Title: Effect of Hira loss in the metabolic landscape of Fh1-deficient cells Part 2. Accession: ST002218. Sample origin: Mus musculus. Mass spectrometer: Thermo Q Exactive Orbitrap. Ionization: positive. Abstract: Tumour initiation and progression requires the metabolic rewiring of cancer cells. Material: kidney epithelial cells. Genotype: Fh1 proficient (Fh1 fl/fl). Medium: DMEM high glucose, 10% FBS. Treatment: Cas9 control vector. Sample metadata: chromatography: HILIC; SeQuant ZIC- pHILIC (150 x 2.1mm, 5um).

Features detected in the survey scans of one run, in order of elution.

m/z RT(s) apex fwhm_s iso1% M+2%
114.066 21 5.7e5 45 - -
98.984 32 5.8e5 23 - -
275.103 32 1.6e5 66 - -
98.984 37 5.6e5 6 - -
88.076 52 6.1e5 29 - -
144.982 52 4.0e5 64 - -
146.980 54 2.2e5 66 - -
98.984 58 5.9e5 22 - -
656.252 60 2.1e5 52 31 -
427.154 61 1.6e5 62 - -
114.066 63 5.6e5 10 - -
212.106 63 2.7e5 50 - -
461.139 64 1.6e5 62 - -
212.063 64 1.3e5 41 - -
339.289 69 7.8e5 6 - -
577.519 69 6.1e5 5 - -
814.558 70 1.2e6 7 42 -
838.557 70 1.1e6 7 - -
791.566 70 1.0e6 4 - -
812.545 70 8.9e5 7 60 -
880.587 70 8.2e5 7 - -
836.546 70 8.2e5 9 - -
84.507 70 7.2e5 5 - -
840.570 70 6.4e5 4 - -
492.324 70 5.4e5 6 - -
90.065 70 2.9e5 7 - -
722.998 70 2.7e5 10 - -
774.543 71 1.2e6 14 60 -
794.566 71 1.0e6 14 45 -
760.511 71 1.0e6 15 70 -
776.555 71 9.7e5 14 - -
754.573 71 8.8e5 15 61 -
681.483 71 6.5e5 7 - -
882.603 71 5.6e5 6 - -
851.544 71 4.5e5 7 78 -
855.077 71 4.3e5 6 97 -
846.576 71 4.1e5 10 113 -
717.487 71 4.1e5 10 - -
744.512 71 4.0e5 14 144 -
726.541 73 1.4e6 15 50 -
